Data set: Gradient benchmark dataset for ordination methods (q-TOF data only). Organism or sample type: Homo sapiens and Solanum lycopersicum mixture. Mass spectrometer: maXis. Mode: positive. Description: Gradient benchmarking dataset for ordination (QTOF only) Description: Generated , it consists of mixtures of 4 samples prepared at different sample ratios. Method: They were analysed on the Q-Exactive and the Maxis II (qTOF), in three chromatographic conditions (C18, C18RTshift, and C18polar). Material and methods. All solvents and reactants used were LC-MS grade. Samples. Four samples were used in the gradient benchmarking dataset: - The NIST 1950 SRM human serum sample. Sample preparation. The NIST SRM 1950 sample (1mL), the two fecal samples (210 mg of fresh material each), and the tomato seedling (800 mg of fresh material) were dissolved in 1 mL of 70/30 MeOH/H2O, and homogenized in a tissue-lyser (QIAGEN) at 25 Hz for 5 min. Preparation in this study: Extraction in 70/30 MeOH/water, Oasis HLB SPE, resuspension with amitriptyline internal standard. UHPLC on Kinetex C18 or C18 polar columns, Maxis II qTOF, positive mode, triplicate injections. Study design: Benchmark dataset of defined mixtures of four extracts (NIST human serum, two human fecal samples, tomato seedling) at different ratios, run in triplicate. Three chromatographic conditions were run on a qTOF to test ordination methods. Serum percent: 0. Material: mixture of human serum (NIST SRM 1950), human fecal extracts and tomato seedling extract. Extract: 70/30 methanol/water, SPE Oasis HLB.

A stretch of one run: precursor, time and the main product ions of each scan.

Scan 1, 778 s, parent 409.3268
m/z        intensità
=====================
409.328    100
345.203    4
341.235    6
323.238    4
279.016    4
271.248    4
235.092    4
219.214    7
207.128    4
207.097    5
193.079    5
192.073    6
187.165    4
149.129    5
145.102    7
135.110    7
124.082    4
123.042    4
110.108    5
97.100     4
95.082     5
81.069     5

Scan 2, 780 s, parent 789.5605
m/z        intensità
=====================
789.563    100
787.545    6
772.553    2
771.546    4
415.285    5
409.327    4
403.282    4
402.254    2
398.280    2
397.271    5
383.201    2
381.197    2
295.147    4
255.156    1
233.076    1
201.032    1
185.073    3
184.072    26
181.163    1
140.067    1
128.974    1
86.097     1

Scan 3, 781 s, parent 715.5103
m/z        intensità
=====================
715.513    86
713.484    13
712.531    9
699.483    7
437.274    10
436.274    18
435.272    100
419.283    7
375.244    11
368.324    7
367.319    11
357.280    12
354.277    12
341.169    8
340.167    15
335.179    8
333.237    13
315.169    7
271.086    10
184.135    8
184.070    9
179.073    7

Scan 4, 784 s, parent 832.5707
m/z        intensità
=====================
832.566    6
673.552    3
673.496    12
672.493    32
654.483    12
434.262    7
423.328    4
422.325    30
405.319    3
404.317    12
361.235    5
360.230    9
314.277    30
313.273    100
281.265    3
280.261    17
263.259    4
262.252    27
184.073    4

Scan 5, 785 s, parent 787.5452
m/z        intensità
=====================
787.546    74
785.544    3
358.287    3
195.062    3
185.077    7
184.072    100

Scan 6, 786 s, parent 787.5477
m/z        intensità
=====================
787.547    100
396.270    4
395.254    8
186.078    5
185.076    6
184.073    89
105.072    3

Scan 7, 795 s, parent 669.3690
m/z        intensità
=====================
669.372    7
497.483    4
496.469    6
407.136    5
365.091    5
364.101    6
346.080    8
320.052    5
318.054    11
307.283    15
306.280    100
287.030    5
286.028    12
286.000    3

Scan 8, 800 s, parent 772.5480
m/z        intensità
=====================
772.550    9
769.528    5
380.310    8
363.307    28
362.305    100
362.228    4
358.288    3
357.285    8
342.282    8
337.290    3
314.273    7
313.273    28
311.093    4
184.072    10
175.147    4
142.086    4
128.069    3

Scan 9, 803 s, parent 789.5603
m/z        intensità
=====================
789.558    57
787.545    42
786.526    3
413.274    8
397.271    6
363.329    3
362.293    5
271.119    3
186.075    5
185.078    8
184.072    100
121.098    3

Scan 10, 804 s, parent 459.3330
m/z        intensità
=====================
459.333    52
457.349    6
431.340    5
403.191    4
347.144    10
291.074    5
260.996    4
250.110    5
238.103    5
237.101    16
231.175    4
226.108    5
225.099    19
224.094    100
223.086    12
221.123    4
201.167    5
145.079    4
144.079    27
119.086    6

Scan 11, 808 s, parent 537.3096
m/z        intensità
=====================
537.310    100
535.290    6
311.297    27
307.112    3
285.291    5
284.295    49
283.265    50
282.280    11
281.305    4
274.273    7
263.258    3
262.251    5
262.225    3
256.264    35
250.251    4
240.271    5
235.047    3
119.089    4
88.077     10

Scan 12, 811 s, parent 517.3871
m/z        intensità
=====================
517.388    100
515.410    6
404.203    6
403.203    23
371.347    5
370.343    8
357.332    15
356.331    20
348.154    8
347.140    24
291.074    9
265.177    9
255.117    6
209.104    5
200.072    6
142.999    5
137.093    5

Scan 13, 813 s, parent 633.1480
m/z        intensità
=====================
633.150    100
432.070    2
374.099    2
361.026    4
359.061    2
358.066    7
357.069    13
356.068    6
355.069    7
341.011    2
301.059    5
300.063    3
299.062    6
287.006    7
286.012    2
285.010    8
268.996    2
227.039    6
226.045    2
225.044    11
224.063    2
223.062    8

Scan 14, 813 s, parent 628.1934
m/z        intensità
=====================
429.089    7
371.102    17
360.030    8
359.028    26
357.067    15
356.071    33
355.069    100
341.020    8
301.059    9
300.062    14
299.062    60
286.011    12
285.009    50
281.051    11
266.999    19
227.040    6
226.042    7
225.042    32
224.066    12
223.063    60
207.032    7
167.055    9

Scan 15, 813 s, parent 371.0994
m/z        intensità
=====================
303.019    5
301.058    8
300.059    6
299.062    27
287.007    15
286.010    16
285.011    100
284.035    7
283.030    12
281.052    14
268.977    25
267.997    6
267.002    37
266.972    7
265.019    5
225.040    6
207.031    5
189.170    6
167.055    11
161.134    5
119.087    4
109.102    7

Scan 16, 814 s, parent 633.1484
m/z        intensità
=====================
633.149    100
373.100    2
361.027    2
359.066    1
359.026    2
358.069    5
357.068    11
356.071    6
355.070    4
302.058    2
301.059    5
300.063    3
299.063    3
287.007    6
286.009    4
285.011    5
269.000    1
227.041    3
226.047    3
225.056    5
224.064    3
223.064    7

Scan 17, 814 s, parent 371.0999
m/z        intensità
=====================
355.072    4
303.021    5
301.061    7
300.058    7
299.063    40
287.007    12
286.010    19
285.009    100
284.035    4
283.028    18
282.046    6
281.049    14
269.976    7
268.977    35
268.001    12
266.999    48
250.967    5
225.042    9
169.031    5
167.053    9
151.025    5
149.044    8

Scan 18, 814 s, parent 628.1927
m/z        intensità
=====================
429.087    8
371.100    14
360.029    9
359.028    22
357.068    17
356.070    34
355.069    100
341.019    8
301.060    7
300.063    14
299.061    55
287.010    6
286.011    12
285.009    56
281.052    13
266.999    14
226.042    6
225.043    35
224.064    9
223.064    63
207.032    6
167.055    8

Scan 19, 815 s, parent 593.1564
m/z        intensità
=====================
591.451    12
418.995    26
357.067    18
356.069    30
355.070    74
344.979    13
301.057    12
300.060    19
299.062    60
287.007    14
286.007    32
285.009    100
281.052    18
267.000    27
240.097    14
239.096    53
225.046    11
221.084    26
167.054    31
149.045    14
147.066    16
142.938    37

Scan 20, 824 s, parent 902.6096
m/z        intensità
=====================
885.614    4
884.606    3
848.579    5
510.319    6
494.318    5
493.313    32
492.310    100
357.278    10
340.274    4
339.267    15
236.088    3

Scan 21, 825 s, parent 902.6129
m/z        intensità
=====================
902.613    3
884.607    3
848.579    3
510.321    5
494.315    6
493.316    33
492.310    100
357.280    10
339.268    14
215.179    3

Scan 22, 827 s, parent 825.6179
m/z        intensità
=====================
753.573    5
415.318    4
399.324    4
398.314    24
398.262    3
397.309    100
395.291    6
358.285    5
357.281    21
321.258    3
287.196    3
257.173    3
255.217    4
215.181    4
193.081    4

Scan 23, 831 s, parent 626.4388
m/z        intensità
=====================
626.431    3
624.035    37
623.034    100
622.027    3
609.427    4
608.432    11
559.021    5
542.002    4
541.009    12
478.987    4
477.990    4
477.002    3
456.987    3
415.971    3
394.967    4

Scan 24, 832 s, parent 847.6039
m/z        intensità
=====================
847.602    100
845.588    5
812.564    7
811.527    7
733.368    5
455.306    9
395.203    5
184.068    7

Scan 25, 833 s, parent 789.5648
m/z        intensità
=====================
789.563    100
787.539    1
786.554    1
771.400    1
733.547    1
416.293    2
415.279    6
398.268    1
397.269    4
359.293    1
358.277    3
357.271    1
237.146    1
209.074    1
185.076    2
184.074    14
184.046    1
149.136    1
143.015    1
125.001    1
95.085     1
95.030     1

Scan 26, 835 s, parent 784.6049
m/z        intensità
=====================
359.284    5
358.282    33
357.279    100
339.267    3
221.151    3
185.078    3
184.073    40

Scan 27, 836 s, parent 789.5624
m/z        intensità
=====================
789.563    100
433.290    1
416.285    1
415.279    6
398.276    1
397.273    5
358.284    1
357.282    1
184.074    3

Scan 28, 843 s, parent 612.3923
m/z        intensità
=====================
612.396    31
558.336    4
557.329    10
556.332    24
546.325    4
545.343    9
544.333    25
252.107    4
251.113    6
250.112    29
222.079    3
196.066    23
194.048    17
184.044    4
183.049    8
182.049    100
164.921    3
119.084    3
117.960    3
95.085     5

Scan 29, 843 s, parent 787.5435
m/z        intensità
=====================
787.547    29
785.173    5
413.270    6
397.270    3
357.272    4
185.077    6
184.073    100

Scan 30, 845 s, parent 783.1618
m/z        intensità
=====================
783.171    50
781.520    4
465.294    6
465.262    5
464.278    21
361.027    4
357.278    11
357.074    9
339.256    4
322.264    5
321.263    6
299.068    4
277.136    5
224.060    4
215.179    4
209.078    4
194.913    4
185.072    4
184.072    100
184.042    5
146.982    7
138.062    4

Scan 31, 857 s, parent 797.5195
m/z        intensità
=====================
797.516    100
538.517    18
520.287    12
519.285    36
388.043    6
379.182    6
367.296    13
362.305    5
357.278    6
343.279    7
266.287    7
211.060    5
184.069    19
175.146    7
127.034    6
109.102    14

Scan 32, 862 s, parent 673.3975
m/z        intensità
=====================
671.489    7
670.501    5
643.374    5
641.370    11
465.267    4
357.277    7
335.085    5
334.086    15
318.073    6
316.074    5
309.298    16
308.293    100
288.044    8
269.135    4
233.155    4
208.054    6
193.084    5
184.071    12
181.084    4
137.056    4
123.043    6
103.037    5

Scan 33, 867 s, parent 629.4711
m/z        intensità
=====================
629.471    100
627.552    8
400.134    7
350.235    10
349.232    34
333.234    9
321.243    7
297.168    7
280.224    14
252.233    20
251.177    6
237.110    6
223.206    15
209.082    6
179.185    7
177.086    7
167.061    7
163.069    7
145.062    8
140.992    6
123.109    6
110.065    6

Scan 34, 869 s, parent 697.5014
m/z        intensità
=====================
697.507    42
695.511    12
695.474    9
682.562    9
637.474    5
522.520    5
403.298    4
402.266    7
401.265    40
393.177    4
305.300    4
282.278    22
265.274    6
264.268    100
253.203    5
252.269    6
251.096    4
181.051    4
133.105    5
107.083    4
97.065     4
90.977     4

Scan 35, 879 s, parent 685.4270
m/z        intensità
=====================
685.435    100
683.536    7
625.503    6
539.212    4
510.483    8
294.242    8
292.156    5
248.178    5
223.087    5
195.099    9
151.152    5
149.131    5
125.095    5
81.063     5

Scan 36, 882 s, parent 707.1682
m/z        intensità
=====================
707.168    100
705.460    4
648.428    8
607.396    7
551.331    7
495.269    5
432.093    5
431.083    4
361.026    6
360.029    5
358.066    7
357.070    17
356.070    8
355.067    8
344.020    4
301.063    7
299.063    14
286.996    5
285.007    8
268.997    5
223.064    11
142.938    5

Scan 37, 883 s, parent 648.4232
m/z        intensità
=====================
648.424    100
646.429    7
552.545    6
410.226    6
396.216    30
359.030    8
357.281    11
346.245    6
291.141    5
273.223    7
263.203    5
237.117    6
225.079    6
161.137    6
153.104    5
147.077    6
115.043    5
97.105     7

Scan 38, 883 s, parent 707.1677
m/z        intensità
=====================
707.169    100
431.086    2
429.088    2
373.095    3
361.025    7
360.029    3
359.028    5
358.069    3
357.068    12
356.070    7
355.070    7
301.060    5
300.062    3
299.062    6
287.010    4
286.009    3
285.010    4
227.038    2
225.048    3
224.065    3
223.064    7
167.055    2

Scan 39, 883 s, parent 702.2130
m/z        intensità
=====================
430.090    10
429.089    22
372.102    7
371.100    22
361.027    8
360.027    16
359.028    49
357.069    16
356.070    30
355.069    100
341.020    12
300.062    14
299.062    52
286.011    7
285.010    35
281.050    13
266.999    10
225.044    21
224.065    10
223.064    46
167.056    9
149.045    8

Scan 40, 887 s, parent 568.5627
m/z        intensità
=====================
568.564    66
313.331    8
312.322    62
311.293    60
310.317    11
302.305    11
285.295    32
284.295    100
283.261    31
282.280    7
280.267    5
262.253    12
189.116    5
173.132    5
165.089    12
153.085    7
145.099    6
123.117    7

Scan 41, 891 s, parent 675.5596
m/z        intensità
=====================
673.510    6
373.271    7
358.285    9
357.275    35
356.264    17
355.264    100
338.258    13
337.253    38
319.240    6
310.262    15
309.256    41
283.260    7
265.254    5
247.239    5
245.155    19
227.145    6
215.179    8
184.075    8
161.131    6
149.134    7
147.118    8
125.096    5

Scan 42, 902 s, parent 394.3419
m/z        intensità
=====================
394.347    100
322.252    8
279.116    8
251.053    5
189.007    10
181.084    10
134.094    18

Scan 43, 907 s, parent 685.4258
m/z        intensità
=====================
683.581    12
669.501    10
575.502    13
527.402    10
404.282    25
403.284    100
378.275    10
311.158    12
255.161    11
194.055    10
169.101    11
138.062    11
127.102    10

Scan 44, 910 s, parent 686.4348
m/z        intensità
=====================
686.441    100
669.548    5
631.482    3
621.443    3
584.492    3
405.286    3
404.283    9
403.279    49
393.239    3
305.980    3
299.252    4
253.142    3
253.107    4
209.083    3
181.085    4
149.126    2
121.101    4

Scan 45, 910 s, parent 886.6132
m/z        intensità
=====================
850.597    5
496.330    6
495.333    35
495.272    4
494.327    100
494.226    4
358.279    6
357.278    21
342.290    3
341.287    10
339.279    3
323.275    7
243.206    3
236.091    3
217.200    3

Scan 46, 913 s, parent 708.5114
m/z        intensità
=====================
665.453    5
664.458    23
663.451    42
663.383    4
609.393    5
608.392    32
607.393    68
553.338    10
552.335    25
551.328    86
551.241    3
497.271    5
496.270    28
495.264    100
440.214    4
439.203    16

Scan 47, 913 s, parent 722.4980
m/z        intensità
=====================
686.429    3
685.437    100
664.458    5
663.452    13
608.396    12
607.388    25
552.327    14
551.327    35
496.268    11
495.264    39
439.202    8

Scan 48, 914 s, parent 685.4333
m/z        intensità
=====================
685.435    100
403.279    2

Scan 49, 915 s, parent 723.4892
m/z        intensità
=====================
686.439    20
685.435    100
664.456    4
663.454    7
608.394    6
607.389    13
552.333    6
551.328    16
496.267    7
495.265    18
439.197    4

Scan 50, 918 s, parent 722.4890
m/z        intensità
=====================
685.434    100
664.456    10
663.454    23
609.392    3
608.394    16
607.392    48
553.333    5
552.332    22
551.327    64
497.274    4
496.268    21
495.265    66
440.210    4
439.204    17

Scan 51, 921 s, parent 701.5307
m/z        intensità
=====================
701.532    68
699.547    11
699.486    4
698.534    13
669.471    4
495.263    6
403.273    4
402.269    22
401.265    100
323.251    6

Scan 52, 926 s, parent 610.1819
m/z        intensità
=====================
441.207    7
418.997    15
416.050    9
415.032    11
358.065    8
357.064    17
356.075    12
355.071    100
344.975    11
301.061    10
300.058    12
299.058    38
286.013    13
285.010    36
281.053    11
267.006    8
240.098    7
239.094    34
221.083    25
167.055    11
149.047    10
147.064    8

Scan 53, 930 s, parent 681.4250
m/z        intensità
=====================
664.461    12
663.450    27
626.363    6
625.354    10
608.391    28
607.390    59
591.357    7
570.315    7
569.303    24
552.331    42
551.330    72
538.283    7
537.283    13
514.244    17
513.241    36
496.269    29
495.267    100
481.214    13
457.176    7
440.204    8
439.202    28
383.138    9

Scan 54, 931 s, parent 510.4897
m/z        intensità
=====================
508.329    5
359.825    6
283.263    7
282.271    13
270.280    8
265.272    18
264.265    66
256.261    19
254.245    21
252.265    7
242.245    8
237.240    39
236.237    100
224.236    22
203.181    7

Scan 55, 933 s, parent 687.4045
m/z        intensità
=====================
685.435    100

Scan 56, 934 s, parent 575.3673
m/z        intensità
=====================
573.403    3
476.355    46
475.350    100
352.253    15
335.247    10
334.241    25
265.144    3
252.270    5
210.059    13
209.056    62
209.001    3
179.069    3
144.986    4
124.005    5
97.103     4
85.064     3

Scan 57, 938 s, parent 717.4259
m/z        intensità
=====================
717.415    18
715.556    19
704.403    6
703.402    31
702.407    100
689.405    6
687.403    16
671.422    9
670.405    43
669.402    61
498.282    7
497.280    11
481.255    6
416.307    26
415.307    9
414.300    22
402.291    11
339.266    8
323.273    8
228.150    10
185.134    6
177.121    7

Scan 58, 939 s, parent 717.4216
m/z        intensità
=====================
717.426    14
715.553    8
704.417    8
703.403    40
702.400    100
688.417    6
687.416    7
671.411    18
670.411    60
669.405    82
669.338    7
655.382    10
514.247    7
498.279    9
497.274    19
482.254    6
481.247    10
441.219    7
417.314    5
416.307    14
402.290    26
228.147    6

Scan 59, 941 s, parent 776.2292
m/z        intensità
=====================
430.089    10
429.087    19
415.036    6
371.102    23
360.029    12
359.028    40
357.069    15
356.070    30
355.070    100
341.016    10
301.061    6
300.063    12
299.063    47
297.083    8
285.007    26
281.047    11
239.095    7
225.042    16
224.064    11
223.063    32
167.055    13
149.045    8

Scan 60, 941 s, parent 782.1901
m/z        intensità
=====================
782.188    100
374.105    5
373.102    7
372.115    5
362.030    7
361.029    7
360.030    6
359.063    7
358.067    12
357.069    21
356.070    13
355.070    13
302.057    5
301.059    5
300.063    8
299.059    8
286.011    6
285.007    5
226.062    7
225.049    8
224.062    5
223.062    7

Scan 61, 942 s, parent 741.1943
m/z        intensità
=====================
739.547    52
695.440    11
648.421    14
647.425    29
591.366    19
535.296    16
461.287    14
416.033    12
415.040    26
360.032    18
359.027    53
355.068    16
341.015    19
300.061    34
299.062    100
285.013    20
281.049    27
239.095    34
225.043    14
221.083    21
167.055    47
149.043    27

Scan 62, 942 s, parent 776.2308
m/z        intensità
=====================
430.089    7
429.088    21
373.089    7
372.102    10
371.100    24
361.024    7
360.030    11
359.029    43
357.068    16
356.070    29
355.069    100
341.017    11
301.060    6
300.062    12
299.061    49
297.081    8
285.009    28
281.051    15
225.043    14
224.064    7
223.063    34
167.055    8

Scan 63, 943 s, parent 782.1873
m/z        intensità
=====================
782.188    100
373.096    4
372.099    4
371.100    3
362.028    3
361.024    5
359.066    5
359.029    4
358.069    11
357.067    15
356.069    12
355.070    9
302.056    3
301.060    8
300.062    8
299.063    6
287.008    7
285.010    4
283.049    3
225.044    4
224.061    4
223.065    8
